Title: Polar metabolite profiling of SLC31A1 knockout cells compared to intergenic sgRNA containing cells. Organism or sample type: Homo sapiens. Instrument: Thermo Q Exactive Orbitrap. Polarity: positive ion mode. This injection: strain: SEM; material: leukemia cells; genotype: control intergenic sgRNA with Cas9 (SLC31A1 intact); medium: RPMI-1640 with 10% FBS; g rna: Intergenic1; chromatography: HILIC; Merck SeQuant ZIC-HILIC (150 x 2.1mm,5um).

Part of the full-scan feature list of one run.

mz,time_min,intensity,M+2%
388.022,13.82,1.4e5,-
176.092,13.82,1.2e5,-
476.196,13.82,1.2e5,-
492.182,13.82,1.1e5,-
571.119,13.82,1.1e5,-
276.071,13.84,4.9e5,-
366.040,13.84,4.2e5,-
286.055,13.84,4.2e5,-
194.045,13.84,4.0e5,-
212.056,13.84,3.3e5,-
665.128,13.84,2.9e5,-
258.060,13.84,2.4e5,-
213.094,13.84,1.6e5,-
659.900,13.84,1.4e5,-
236.072,13.84,1.3e5,-
212.012,13.84,1.1e5,-
367.134,13.84,1.1e5,-
366.214,13.86,2.3e5,-
212.084,13.86,2.2e5,-
425.139,13.86,2.1e5,-
407.054,13.86,1.8e5,-
715.059,13.86,1.3e5,-
102.055,13.90,6.9e5,-
212.109,13.90,1.1e5,-
714.557,14.06,1.1e5,-
70.065,14.12,2.0e5,-
199.143,14.16,1.5e5,-
168.138,14.20,3.0e5,-
139.018,14.20,1.7e5,-
185.118,14.26,4.5e5,-
175.182,14.26,3.6e5,-
175.129,14.28,3.4e5,-
127.098,14.28,2.0e5,-
124.041,14.28,1.4e5,-
114.102,14.28,1.2e5,-
155.107,14.29,4.0e5,-
100.087,14.29,2.6e5,-
112.087,14.29,2.4e5,-
185.193,14.29,2.2e5,-
253.096,14.29,1.8e5,-
147.168,14.29,1.7e5,-
184.130,14.31,9.5e5,-
116.071,14.31,6.1e5,-
197.101,14.31,4.1e5,-
219.083,14.31,2.2e5,-
709.791,14.31,1.2e5,-
75.075,14.33,2.9e5,-
207.109,14.33,2.5e5,-
185.059,14.33,2.2e5,-
219.174,14.33,1.1e5,-
175.125,14.35,7.2e5,-
70.065,14.35,5.2e5,-
175.109,14.35,4.0e5,-
386.206,14.35,3.4e5,-
157.108,14.35,2.8e5,-
175.131,14.35,2.2e5,-
238.114,14.35,1.6e5,-
175.104,14.35,1.4e5,-
138.105,14.37,9.7e5,-
167.104,14.37,7.7e5,-
175.113,14.37,7.7e5,-
396.214,14.37,1.6e5,-
167.116,14.37,1.4e5,-
112.112,14.37,1.1e5,-
101.060,14.39,6.2e5,-
129.139,14.39,4.4e5,-
89.107,14.39,4.0e5,-
175.058,14.39,3.8e5,-
175.106,14.39,1.9e5,-
175.094,14.39,1.1e5,-
169.133,14.39,1.1e5,-
122.084,14.41,2.0e5,-
185.138,14.41,1.6e5,-
710.076,14.41,1.1e5,-
185.134,14.43,3.7e5,-
97.991,14.43,1.4e5,-
262.144,14.43,1.2e5,-
131.101,14.43,1.1e5,-
173.136,14.47,1.8e5,-
124.087,14.49,4.3e5,-
277.199,14.49,3.2e5,-
160.181,14.51,1.9e5,-
186.944,14.51,1.2e5,-
185.060,14.53,1.5e5,-
252.163,14.55,1.9e5,-
124.041,14.57,1.2e5,-
175.058,14.61,1.1e5,-
205.086,14.61,1.1e5,-
109.101,14.63,2.1e5,-
714.558,14.67,1.5e5,-
70.065,14.71,1.2e5,-
189.134,14.77,7.5e5,-
714.642,14.79,1.4e5,-
122.006,14.81,1.2e5,-
124.041,14.81,1.1e5,-
145.108,14.83,1.3e5,-
102.055,15.11,5.7e5,-
193.095,15.29,1.9e5,-
173.117,15.53,1.5e5,-
336.915,15.53,1.2e5,-
166.071,15.57,2.7e5,-
364.836,15.57,1.6e5,-
212.105,15.57,1.6e5,-
105.074,15.57,1.4e5,-
262.888,15.59,7.3e5,-
342.854,15.59,3.6e5,-
284.870,15.59,3.0e5,-
161.096,15.59,2.5e5,-
148.060,15.59,1.9e5,-
417.865,15.79,1.2e5,-
212.084,15.91,1.7e5,-
213.094,15.95,1.3e5,-
119.081,15.97,1.5e5,-
261.121,15.99,5.1e5,-
212.087,16.11,1.6e5,-
212.105,16.13,1.5e5,-
206.113,16.21,2.0e5,-
236.124,16.29,1.4e5,-
277.094,16.31,1.2e5,-
146.092,16.47,2.2e5,-
311.944,16.56,1.5e5,-
212.105,16.60,1.6e5,-
280.983,16.64,1.1e5,-
176.103,16.68,3.9e5,-
256.983,16.74,1.2e5,-
139.050,16.90,1.2e5,-
72.081,16.92,7.6e5,-
274.994,16.94,1.2e5,-
375.936,16.96,1.9e5,-
212.106,17.04,1.5e5,-
212.087,17.04,1.5e5,-
197.017,17.06,1.8e5,-
351.937,17.08,2.1e5,-
198.001,17.14,1.3e5,-
164.103,17.22,7.3e5,-
89.107,17.22,5.1e5,-
209.069,17.22,1.4e5,-
163.071,17.24,1.5e5,-
193.095,17.28,3.9e5,-
405.199,17.36,1.9e5,-
119.040,17.36,1.3e5,-
75.055,17.42,2.3e5,-
297.960,17.48,1.9e5,-
374.903,17.54,3.4e5,-
105.066,17.54,1.4e5,-
250.051,17.56,7.8e5,-
452.880,17.58,1.5e5,-
143.040,17.62,5.8e5,-
438.840,17.66,1.1e5,-
296.925,17.72,2.1e5,-
186.944,17.74,3.0e5,14
226.936,17.76,1.9e5,-
292.908,17.78,2.0e5,-
358.879,17.78,1.4e5,-
290.884,17.78,1.1e5,-
464.843,17.80,1.4e5,-
194.115,17.92,5.9e5,-
316.188,17.92,3.8e5,-
235.080,17.92,3.0e5,-
130.958,17.94,8.5e5,-
250.177,17.94,1.5e5,-
128.914,17.98,7.0e5,-
128.940,18.00,2.2e5,-
256.059,18.00,1.8e5,-
484.895,18.00,1.8e5,-
136.021,18.00,1.5e5,-
128.968,18.02,2.5e5,-
296.051,18.02,1.6e5,-
886.762,18.02,1.6e5,-
171.099,18.02,1.1e5,-
128.915,18.04,8.7e5,-
864.782,18.04,3.1e5,-
128.938,18.04,2.4e5,-
784.733,18.04,2.3e5,-
477.845,18.04,1.8e5,-
234.824,18.04,1.4e5,-
274.791,18.04,1.2e5,-
128.974,18.04,1.1e5,-
128.944,18.06,4.0e5,-
553.814,18.06,4.0e5,-
252.025,18.06,3.6e5,-
802.782,18.06,2.9e5,-
875.773,18.06,2.9e5,-
833.783,18.06,2.7e5,-
157.083,18.06,2.3e5,-
140.068,18.06,2.3e5,-
73.065,18.06,2.0e5,-
422.884,18.06,1.1e5,-
440.942,18.06,1.1e5,-
484.843,18.06,1.1e5,-
526.883,18.08,1.1e6,-
760.791,18.08,6.2e5,-
844.773,18.08,5.0e5,-
665.818,18.08,4.9e5,-
685.826,18.08,4.4e5,-
707.809,18.08,4.3e5,-
234.927,18.08,4.0e5,-
727.818,18.08,3.6e5,-
696.818,18.08,3.5e5,-
561.827,18.08,3.0e5,-
170.950,18.08,2.7e5,-
539.846,18.08,2.7e5,-
340.860,18.08,2.2e5,-
917.765,18.08,2.1e5,-
758.817,18.08,2.1e5,-
235.013,18.08,2.1e5,-
937.774,18.08,2.0e5,-
236.072,18.08,1.9e5,-
823.794,18.08,1.7e5,-
793.763,18.08,1.5e5,-
464.856,18.08,1.5e5,-
466.855,18.08,1.3e5,-
354.895,18.10,1.0e6,-
906.774,18.10,9.0e5,-
968.774,18.10,6.5e5,-
928.756,18.10,5.3e5,-
605.791,18.10,5.0e5,-
166.975,18.10,4.8e5,-
711.754,18.10,4.5e5,-
769.808,18.10,4.3e5,-
466.841,18.10,4.3e5,-
541.819,18.10,4.2e5,-
826.737,18.10,4.1e5,-
634.818,18.10,3.7e5,-
643.837,18.10,3.7e5,-
742.755,18.10,3.4e5,-
780.800,18.10,3.2e5,-
519.838,18.10,3.0e5,-
731.751,18.10,3.0e5,-
791.790,18.10,3.0e5,-
554.813,18.10,2.9e5,-
910.719,18.10,2.6e5,-
209.972,18.10,2.4e5,-
932.701,18.10,2.4e5,-
667.791,18.10,2.3e5,-
656.801,18.10,2.3e5,-
954.681,18.10,2.2e5,-
959.754,18.10,2.2e5,-
842.799,18.10,2.1e5,-
526.831,18.10,1.5e5,-
824.764,18.10,1.3e5,-
837.718,18.10,1.3e5,-
817.719,18.10,1.2e5,-
908.745,18.10,1.1e5,-
800.810,18.12,9.8e5,-
884.791,18.12,8.9e5,-
169.980,18.12,7.2e5,-
694.845,18.12,5.9e5,-
612.836,18.12,4.6e5,-
499.827,18.12,3.9e5,-
778.827,18.12,3.3e5,-
718.800,18.12,3.1e5,-
678.767,18.12,3.1e5,-
895.783,18.12,3.0e5,-
84.963,18.12,2.7e5,-
435.854,18.12,2.4e5,-
948.763,18.12,2.4e5,-
160.181,18.12,1.9e5,-
316.920,18.12,1.9e5,-
102.974,18.12,1.8e5,-
862.809,18.12,1.7e5,-
645.809,18.12,1.6e5,-
976.664,18.12,1.4e5,-
413.859,18.12,1.4e5,-
248.931,18.12,1.3e5,-
331.001,18.12,1.3e5,-
559.854,18.12,1.2e5,-
764.736,18.14,9.4e5,-
720.773,18.14,7.8e5,-
782.773,18.14,7.3e5,-
698.764,18.14,6.5e5,-
625.785,18.14,6.1e5,-
623.827,18.14,4.7e5,-
581.837,18.14,4.5e5,-
610.863,18.14,4.3e5,-
601.846,18.14,3.7e5,-
550.838,18.14,3.4e5,-
749.799,18.14,3.2e5,-
853.790,18.14,3.1e5,-
603.819,18.14,3.0e5,-
950.736,18.14,2.8e5,-
687.799,18.14,2.7e5,-
866.756,18.14,2.6e5,-
286.928,18.14,2.6e5,-
771.780,18.14,2.3e5,-
104.008,18.14,2.2e5,-
709.782,18.14,2.1e5,-
497.855,18.14,1.8e5,-
378.878,18.14,1.6e5,-
855.763,18.14,1.6e5,-
413.265,18.14,1.2e5,-
751.771,18.14,1.2e5,-
292.920,18.14,1.1e5,-
213.109,18.16,8.7e5,-
398.884,18.16,6.9e5,-
811.800,18.16,3.4e5,-
169.949,18.16,3.1e5,-
572.804,18.16,2.7e5,-
213.146,18.16,2.5e5,-
946.790,18.16,2.0e5,-
583.809,18.16,1.9e5,-
677.811,18.16,1.9e5,-
813.772,18.16,1.9e5,-
549.868,18.16,1.6e5,-
418.871,18.16,1.5e5,-
979.764,18.16,1.5e5,-
633.849,18.16,1.5e5,-
352.899,18.16,1.5e5,-
444.850,18.16,1.1e5,-
128.991,18.17,5.9e5,-
128.994,18.17,5.9e5,-
804.756,18.17,5.2e5,-
990.756,18.17,3.7e5,-
128.963,18.17,3.6e5,-
84.963,18.17,2.4e5,-
234.820,18.17,2.1e5,-
870.700,18.17,2.0e5,-
593.831,18.17,1.8e5,-
274.786,18.17,1.7e5,-
128.981,18.17,1.6e5,-
740.782,18.17,1.5e5,-
128.973,18.17,1.5e5,-
208.001,18.17,1.1e5,-
531.832,18.19,1.7e5,-
674.836,18.19,1.6e5,-
105.042,18.21,1.4e5,-
697.319,18.21,1.4e5,-
762.762,18.21,1.3e5,-
112.112,18.21,1.2e5,-
729.791,18.23,2.2e5,-
378.904,18.23,1.4e5,-
140.971,18.27,4.5e5,-
128.949,18.29,8.9e5,-
180.964,18.29,4.7e5,-
128.916,18.29,2.3e5,-
84.911,18.33,1.8e5,-
178.123,18.33,1.3e5,-
128.993,18.35,2.7e5,-
114.091,18.37,2.7e5,-
228.007,18.37,2.1e5,-
160.901,18.39,6.4e5,-
224.912,18.39,1.4e5,-
674.746,18.39,1.3e5,-
462.819,18.41,3.2e5,-
568.783,18.41,2.3e5,-
418.855,18.41,1.3e5,-
184.920,18.43,8.1e5,-
356.855,18.43,7.3e5,-
396.848,18.43,5.0e5,-
74.096,18.43,2.1e5,-
502.812,18.43,2.0e5,-
334.873,18.43,1.9e5,-
268.902,18.43,1.4e5,-
440.838,18.43,1.3e5,-
584.757,18.45,1.4e5,-
412.822,18.47,3.1e5,-
478.793,18.47,2.5e5,-
518.786,18.47,1.4e5,-
252.889,18.47,1.2e5,-
176.875,18.49,9.5e5,-
306.858,18.49,7.5e5,-
372.829,18.49,4.6e5,-
350.847,18.49,1.1e5,-
266.865,18.51,1.0e6,-
428.796,18.51,2.1e5,-
494.767,18.51,1.9e5,-
268.863,18.51,1.4e5,-
388.803,18.53,2.9e5,-
80.954,18.53,1.2e5,-
322.832,18.55,5.0e5,-
200.894,18.55,4.6e5,-
510.742,18.55,1.6e5,-
444.770,18.57,1.6e5,-
282.839,18.59,8.4e5,-
404.777,18.59,2.5e5,-
284.837,18.59,2.0e5,-
210.089,18.59,1.9e5,-
526.716,18.59,1.5e5,-
332.162,18.61,3.6e5,-
216.868,18.61,3.0e5,-
96.928,18.63,4.6e5,-
382.795,18.63,1.2e5,-
460.744,18.63,1.2e5,-
429.239,18.63,1.1e5,-
243.980,18.65,6.9e5,-
298.813,18.65,5.4e5,-
338.805,18.65,3.6e5,-
198.923,18.65,2.6e5,-
420.751,18.65,1.9e5,-
421.173,18.65,1.6e5,-
314.787,18.67,1.7e5,-
252.048,18.69,3.8e5,-
277.095,18.69,2.8e5,13
300.811,18.69,1.9e5,-
542.690,18.69,1.1e5,-
354.779,18.71,1.9e5,-
129.139,18.75,4.4e5,-
184.073,18.79,1.1e5,-
212.084,18.89,1.3e5,-
412.822,18.95,1.4e5,-
